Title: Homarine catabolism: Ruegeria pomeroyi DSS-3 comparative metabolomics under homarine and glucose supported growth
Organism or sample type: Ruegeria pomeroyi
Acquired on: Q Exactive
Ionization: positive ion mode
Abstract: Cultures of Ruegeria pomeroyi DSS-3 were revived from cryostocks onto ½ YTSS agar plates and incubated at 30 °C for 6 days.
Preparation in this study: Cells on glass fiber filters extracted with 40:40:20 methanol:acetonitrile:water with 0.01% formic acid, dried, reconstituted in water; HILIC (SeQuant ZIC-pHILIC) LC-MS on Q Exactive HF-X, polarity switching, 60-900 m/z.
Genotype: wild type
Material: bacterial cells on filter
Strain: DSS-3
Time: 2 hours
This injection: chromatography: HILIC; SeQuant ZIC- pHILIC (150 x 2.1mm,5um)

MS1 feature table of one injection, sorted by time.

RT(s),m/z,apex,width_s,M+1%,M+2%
1395,260.9975,1.8e4,60,-,-
1396,226.9365,2.8e4,103,-,-
1396,167.0471,2.1e4,47,-,-
1396,201.9728,2.1e4,73,-,-
1396,239.9322,1.9e4,33,-,-
1396,276.9748,1.7e4,14,-,-
1397,199.0060,3.1e4,42,-,-
1398,313.0003,2.9e4,49,-,-
1398,256.9836,2.6e4,33,-,-
1398,164.9301,2.1e4,108,-,-
1398,267.9765,2.0e4,63,-,-
1399,362.9275,1.8e4,60,-,-
1399,337.9401,1.7e4,22,-,-
1400,223.9545,2.1e4,56,-,-
1400,215.9735,2.0e4,43,-,-
1400,188.9416,2.0e4,47,-,-
1400,334.0895,1.9e4,43,-,-
1401,165.0672,1.7e5,559,-,-
1401,137.0822,1.8e4,41,-,-
1401,187.9449,1.8e4,46,-,-
1402,182.0237,7.5e4,75,-,-
1402,217.9502,3.6e4,95,-,-
1402,351.9375,3.0e4,96,-,-
1402,198.0089,2.8e4,20,-,-
1402,325.9605,1.7e4,41,-,-
1403,166.0463,9.8e4,103,-,-
1403,327.9438,1.9e4,48,-,-
1403,153.0329,1.6e4,58,-,-
1404,203.0068,4.4e4,72,-,-
1404,453.9029,3.0e4,56,-,-
1404,257.9677,2.1e4,83,-,-
1405,116.0022,1.5e5,36,-,-
1405,239.0276,1.7e4,52,-,-
1406,197.0168,8.0e4,89,-,-
1406,221.0170,4.2e4,93,-,-
1406,218.9842,3.5e4,90,-,-
1406,166.0710,2.6e4,57,-,-
1406,278.9950,2.4e4,5,-,-
1406,256.1656,1.7e4,32,-,-
1407,76.0400,4.8e4,19,-,-
1407,89.0352,3.5e4,5,-,-
1408,100.0248,1.6e5,30,-,-
1409,88.0763,1.5e5,227,-,-
1409,92.0374,3.6e4,21,-,-
1410,375.9376,2.8e4,105,-,-
1410,185.9406,2.5e4,25,-,-
1410,250.9943,1.6e4,46,-,-
1411,280.9838,2.6e4,41,-,-
1413,113.0713,1.3e5,39,-,-
1413,94.0456,1.1e5,91,-,-
1414,60.0582,1.6e5,57,-,-
1414,60.0673,2.7e4,8,-,-
1414,378.9011,2.5e4,67,-,-
1414,158.1176,2.3e4,41,-,-
1414,61.0513,1.9e4,20,-,-
1415,198.0088,2.5e4,44,-,-
1416,99.0558,1.3e5,39,-,-
1417,181.9389,5.7e4,31,-,-
1417,94.5461,2.1e4,16,-,-
1417,183.9393,1.8e4,40,-,-
1418,93.0220,1.1e5,45,-,-
1418,198.0011,7.1e4,133,-,-
1418,233.9677,3.8e4,80,-,-
1418,199.9495,2.8e4,25,-,-
1418,168.0438,2.2e4,38,-,-
1418,370.9820,1.8e4,108,-,-
1419,142.9482,3.4e4,151,-,-
1419,144.0430,2.3e4,19,-,-
1419,220.9253,1.8e4,148,-,-
1420,277.0981,2.2e4,53,-,-
1420,373.9453,2.0e4,35,-,-
1420,471.9126,1.8e4,13,-,-
1420,169.1223,1.8e4,18,-,-
1420,108.0448,1.7e4,7,-,-
1422,219.9710,1.8e4,13,-,-
1422,105.0440,1.7e4,12,-,-
1422,346.9819,2.9e4,34,-,-
1422,199.1693,1.9e4,25,-,-
1423,128.0819,6.7e4,22,-,-
1423,223.9544,1.7e4,8,-,-
1424,142.0517,7.7e4,38,-,-
1424,344.9554,2.1e4,55,-,-
1424,172.1162,1.9e4,23,-,-
1424,144.0656,1.8e4,19,-,-
1424,154.0611,1.7e4,17,-,-
1425,127.0747,2.0e4,8,-,-
1425,157.9795,2.0e4,55,-,-
1426,250.9942,1.8e4,7,-,-
1426,187.9448,1.7e4,21,-,-
1426,179.9904,1.6e4,15,-,-
1427,113.0600,1.8e4,42,-,-
1428,94.0456,1.3e5,82,-,-
1428,113.9640,4.3e4,31,-,-
1428,256.9758,1.7e4,10,-,-
1429,60.0674,2.9e4,24,-,-
1429,183.1017,2.4e4,22,-,-
1429,188.1282,1.9e4,80,-,-
1430,119.0398,1.6e5,127,-,-
1430,128.1183,8.4e4,9,-,-
1430,88.0399,2.5e4,16,-,-
1430,418.8933,2.2e4,70,-,-
1430,186.9610,1.7e4,9,-,-
1430,135.0667,1.6e4,9,-,-
1431,196.0169,2.7e4,36,-,-
1431,200.0342,2.5e4,42,-,-
1431,179.0352,2.3e4,23,-,-
1431,192.0618,2.3e4,22,-,-
1431,150.0914,1.9e4,17,-,-
1431,108.0579,1.9e4,55,-,-
1431,199.1695,1.7e4,10,-,-
1431,163.0294,1.7e4,57,-,-
1431,259.9633,1.6e4,15,-,-
1432,174.1125,2.8e4,65,-,-
1432,68.0502,2.6e4,18,-,-
1432,169.1223,2.4e4,40,-,-
1432,152.1282,2.4e4,45,-,-
1432,403.9376,2.2e4,92,-,-
1432,127.0752,1.9e4,13,-,-
1432,157.0860,1.9e4,43,-,-
1433,139.0754,2.7e4,66,-,-
1433,247.9604,2.3e4,43,-,-
1433,221.0711,1.7e4,19,-,-
1434,144.1020,2.0e4,49,-,-
1435,128.1183,8.6e4,5,-,-
1435,130.0976,8.4e4,14,-,-
1435,419.9151,1.9e4,56,-,-
1436,185.1173,2.3e4,28,-,-
1436,171.1380,2.1e4,45,-,-
1436,269.0107,2.0e4,10,-,-
1436,100.0591,1.8e4,12,-,-
1436,173.0009,1.8e4,24,-,-
1436,156.1020,1.8e4,11,-,-
1436,173.0810,1.6e4,16,-,-
1437,77.0394,3.1e4,32,-,-
1437,247.9832,3.0e4,77,-,-
1437,145.9344,1.7e4,18,-,-
1438,259.1474,2.8e4,50,-,-
1438,155.1067,2.4e4,33,-,-
1438,101.9847,2.9e4,117,-,-
1438,96.0241,2.0e4,19,-,-
1438,204.1235,1.9e4,25,-,-
1438,300.9657,1.8e4,11,-,-
1438,71.0499,1.8e4,30,-,-
1438,196.9749,1.7e4,11,-,-
1438,154.0612,1.7e4,8,-,-
1439,88.0592,2.5e4,17,-,-
1439,164.1363,1.9e4,28,-,-
1439,147.0766,1.7e4,7,-,-
1439,113.0349,1.7e4,7,-,-
1440,125.0711,7.7e4,32,-,-
1440,153.0658,2.0e4,10,-,-
1440,122.5474,1.8e4,9,-,-
1440,128.0194,1.8e4,22,-,-
1441,143.0485,1.3e5,68,-,-
1441,102.0135,2.8e4,60,-,-
1441,237.9873,2.2e4,16,-,-
1441,180.1243,1.7e4,7,-,-
1442,167.0129,8.7e4,113,-,-
1442,171.9594,8.4e4,126,-,-
1442,181.0478,5.8e4,82,-,-
1442,97.0653,2.5e4,52,-,-
1442,158.0811,2.0e4,7,-,-
1442,188.9416,2.0e4,27,-,-
1442,199.9963,1.8e4,13,-,-
1442,185.1033,1.7e4,7,-,-
1443,144.0430,2.1e4,17,-,-
1443,61.0512,2.0e4,9,-,-
1444,111.0808,2.7e4,24,-,-
1444,172.0968,2.1e4,32,-,-
1444,121.0763,1.8e4,8,-,-
1445,115.0869,1.2e5,15,-,-
1445,144.0768,8.5e4,24,-,-
1445,328.9778,2.7e4,38,-,-
1445,75.0576,2.1e4,9,-,-
1446,132.1020,2.2e4,34,-,-
1446,181.1223,2.1e4,7,-,-
1446,83.0152,1.8e4,29,-,-
1446,108.0448,1.8e4,17,-,-
1446,144.0656,1.8e4,9,-,-
1446,223.9547,1.7e4,11,-,-
1446,150.0914,1.7e4,14,-,-
1446,167.0469,1.7e4,6,-,-
1447,82.0144,1.2e5,114,-,-
1447,418.8932,1.7e4,6,-,-
1448,86.0606,1.9e5,37,-,-
1448,279.1590,3.1e4,47,-,-
1448,225.0206,2.6e4,40,-,-
1448,203.9934,2.3e4,33,-,-
1448,259.0084,2.2e4,25,-,-
1448,157.9795,2.1e4,19,-,-
1448,129.0912,1.9e4,7,-,-
1448,180.9397,1.8e4,9,-,-
1448,222.1124,1.7e4,12,-,-
1449,82.0270,3.6e4,55,-,-
1449,122.5473,2.8e4,8,-,-
1449,230.0846,2.7e4,73,-,-
1449,219.9708,2.1e4,10,-,-
1449,139.0503,2.0e4,34,-,-
1449,281.9210,1.9e4,6,-,-
1449,172.1082,1.9e4,7,-,-
1450,231.9829,3.0e4,80,-,-
1450,104.9082,2.8e4,9,-,-
1450,60.0674,2.3e4,20,-,-
1450,226.7478,2.3e4,27,-,-
1450,199.1694,2.2e4,10,-,-
1450,334.0895,2.1e4,23,-,-
1450,164.9301,2.0e4,8,-,-
1450,126.0915,2.0e4,5,-,-
1450,128.1072,2.0e4,84,-,-
1450,149.0922,1.9e4,8,-,-
1450,141.0139,1.9e4,9,-,-
1450,256.9834,1.9e4,9,-,-
1450,199.0535,1.8e4,9,-,-
1450,274.9941,1.7e4,9,-,-
1451,125.9864,4.2e4,40,-,-
1451,174.0873,2.6e4,18,-,-
1451,244.1907,2.4e4,7,-,-
1451,223.9867,2.2e4,84,-,-
1451,171.1379,2.0e4,8,-,-
1452,127.0750,3.7e4,8,-,-
1452,238.0349,3.0e4,13,-,-
1452,199.9963,2.1e4,7,-,-
1452,153.0329,2.0e4,10,-,-
1452,137.0710,2.0e4,22,-,-
1453,140.9973,3.6e4,108,-,-
1453,226.1802,2.6e4,11,-,-
1453,190.0499,2.1e4,4,-,-
1453,273.1268,1.9e4,6,-,-
1453,84.0120,3.0e4,51,-,-
1453,94.5459,2.2e4,12,-,-
1453,97.0652,2.1e4,11,-,-
1453,232.1137,2.0e4,20,-,-
1453,260.9974,1.9e4,7,-,-
1453,311.9448,1.8e4,8,-,-
1453,89.0796,1.7e4,7,-,-
1454,101.0256,4.2e4,39,-,-
1454,252.0455,3.7e4,82,-,-
1454,77.0394,3.5e4,18,-,-
1454,143.0303,2.7e4,25,-,-
1454,167.1067,2.5e4,66,-,-
1454,155.9943,1.7e4,9,-,-
1455,135.1017,2.9e4,50,-,-
1455,157.0972,2.5e4,18,-,-
1455,108.0447,2.3e4,7,-,-
1455,180.1244,2.2e4,11,-,-
1455,121.9733,2.1e4,7,-,-
1456,150.0664,2.3e4,9,-,-
1456,113.0792,2.2e4,14,-,-
1456,378.9008,1.7e4,20,-,-
1457,111.0808,3.2e4,17,-,-
1457,152.1282,2.7e4,7,-,-
1457,115.0757,2.4e4,51,-,-
1457,228.2324,1.8e4,6,-,-
1458,221.0231,3.2e4,81,-,-
1458,120.0559,2.9e4,33,-,-
1458,91.5429,2.7e4,24,-,-
1458,187.9781,2.6e4,25,-,-
1458,102.1281,2.6e4,7,-,-
1458,281.9210,2.5e4,12,-,-
1458,112.1124,2.1e4,8,-,-
1459,154.9478,5.0e4,69,-,-
1459,128.0194,2.8e4,28,-,-
1459,97.0513,2.8e4,17,-,-
1459,148.9433,2.4e4,9,-,-
1459,238.0350,2.2e4,13,-,-
1459,149.0598,1.7e4,8,-,-
1460,86.0800,9.1e4,25,-,-
1460,98.9952,2.9e4,96,-,-
1460,240.1425,2.6e4,40,-,-
1460,108.0579,2.5e4,17,-,-
1460,61.0512,2.4e4,24,-,-
1460,256.1656,2.4e4,22,-,-
1460,144.1018,2.1e4,9,-,-
1461,143.0484,1.2e5,22,-,-
1461,178.1086,2.4e4,26,-,-
1461,199.0534,2.1e4,8,-,-
1461,196.0168,2.0e4,8,-,-
1462,150.0267,3.2e4,20,-,-
1462,304.2481,2.7e4,58,-,-
1462,183.0285,2.6e4,34,-,-
1462,180.9396,2.3e4,8,-,-
1462,277.0979,2.3e4,8,-,-
1462,300.9658,1.9e4,18,-,-
1462,186.9608,1.8e4,9,-,-
1462,115.0698,1.8e4,10,-,-
1462,203.9932,1.8e4,8,-,-
1463,138.0342,5.0e4,63,-,-
1463,223.9865,2.2e4,8,-,-
1463,142.9963,2.1e4,34,-,-
1463,197.9719,2.1e4,11,-,-
1463,234.1337,2.1e4,24,-,-
1463,172.1161,1.8e4,7,-,-
1464,140.0213,8.0e4,185,-,-
1464,199.0414,4.6e4,123,-,-
1464,158.0149,3.0e4,30,-,-
1464,273.9599,2.7e4,23,-,-
1464,268.8933,2.7e4,34,-,-
1464,113.0600,2.4e4,28,-,-
1465,284.9880,3.5e4,60,-,-
1465,96.0241,1.8e4,14,-,-
1466,86.0844,1.4e5,26,-,-
1466,111.0556,1.4e5,62,-,-
1466,159.0615,1.4e5,65,-,-
1466,130.9330,7.1e4,78,-,-
1466,155.1066,3.2e4,16,-,-
1466,283.9539,2.5e4,40,-,-
1466,173.0009,2.1e4,13,-,-
1467,169.0459,6.0e4,81,-,-
1467,175.0390,4.4e4,60,-,-
1467,184.0568,4.1e4,101,-,-
1467,197.1034,2.5e4,12,-,-
1467,155.9942,2.3e4,10,-,-
1467,61.0292,2.1e4,11,-,-
1467,96.0812,2.1e4,14,-,-
1467,150.1277,1.8e4,23,-,-
1468,240.9982,3.7e4,94,-,-
1468,198.0087,2.6e4,18,-,-
1468,215.9734,2.2e4,36,-,-
1468,344.9553,2.2e4,24,-,-
1468,153.0326,1.7e4,5,-,-
1468,155.0703,1.6e4,8,-,-
1468,184.0751,8.0e4,43,-,-
1468,184.0374,2.3e4,91,-,-
1469,111.0395,7.3e4,44,-,-
1469,151.0714,2.8e4,10,-,-
1469,122.0602,2.6e4,51,-,-
1469,122.5473,2.3e4,22,-,-
1469,143.1008,2.3e4,11,-,-
1469,139.0503,2.3e4,11,-,-
1469,144.1020,2.2e4,9,-,-
1469,124.0759,2.2e4,12,-,-
1469,204.1238,1.8e4,8,-,-
1469,232.1137,1.8e4,4,-,-
1470,120.0238,1.6e5,91,-,-
1470,220.9196,7.1e4,123,-,-
1470,206.9339,2.0e4,13,-,-
1471,132.9660,4.1e4,50,-,-
1471,111.0808,3.4e4,8,-,-
1471,108.0448,2.5e4,11,-,-
1471,97.0653,2.2e4,20,-,-
1471,89.0351,2.1e4,8,-,-
1472,226.7493,2.6e4,54,-,-
1472,127.0752,2.4e4,8,-,-
1472,92.0374,2.3e4,19,-,-
1472,216.0114,2.2e4,56,-,-
1472,123.1170,2.2e4,8,-,-
1473,155.9819,1.2e5,124,-,-
1473,95.0444,3.9e4,15,-,-
1473,146.0812,3.1e4,51,-,-
1473,61.0512,2.9e4,10,-,-
1473,327.9439,1.9e4,11,-,-
1473,81.0705,1.8e4,15,-,-
1474,225.0206,2.9e4,25,-,-
1474,200.0340,2.6e4,17,-,-
1474,171.0876,2.0e4,12,-,-
1474,198.1488,2.0e4,11,-,-
1475,185.1034,3.1e4,21,-,-
1475,218.9841,2.9e4,28,-,-
1475,162.0873,2.7e4,31,-,-
1475,182.0317,2.6e4,8,-,-
1475,62.0440,2.2e4,12,-,-
1475,150.0663,2.1e4,11,-,-
1475,89.0796,1.8e4,16,-,-
1476,142.0611,6.8e4,41,-,-
1476,169.1449,3.5e4,36,-,-
1476,123.9415,2.0e4,26,-,-
1476,166.0709,1.9e4,4,-,-
1476,108.0812,1.7e4,6,-,-
1477,234.1338,2.5e4,10,-,-
1477,107.0860,1.9e4,11,-,-
1478,179.0606,8.3e4,75,-,-
1478,170.9254,4.0e4,62,-,-
1478,158.1289,3.2e4,20,-,-
1478,374.9034,2.8e4,12,-,-
1478,143.1009,2.7e4,11,-,-
1478,143.0303,2.6e4,14,-,-
1478,344.9553,2.6e4,16,-,-
1478,113.0350,2.3e4,18,-,-
1478,129.0912,2.3e4,10,-,-
1478,252.1441,2.2e4,36,-,-
1479,143.0484,1.1e5,14,-,-
1479,134.0126,6.6e4,60,-,-
1479,127.0753,3.5e4,8,-,-
1479,120.0327,2.7e4,46,-,-
1479,240.1423,2.6e4,9,-,-
1480,96.9578,1.4e5,126,-,-
1480,236.8972,4.8e4,40,-,-
1480,392.2873,2.9e4,8,-,-
1480,219.9891,2.4e4,7,-,-
1480,122.9700,2.3e4,45,-,-
1480,375.9376,2.2e4,8,-,-
1480,215.0189,1.8e4,8,-,-
1480,194.0847,6.9e4,127,-,-
1480,142.0544,3.3e4,44,-,-
1480,94.5464,1.7e4,13,-,-
1481,80.0501,1.1e5,288,-,-
1481,174.0010,4.1e4,78,-,-
1481,137.0711,2.8e4,10,-,-
1481,453.9028,2.7e4,26,-,-
1481,225.2073,2.2e4,30,-,-
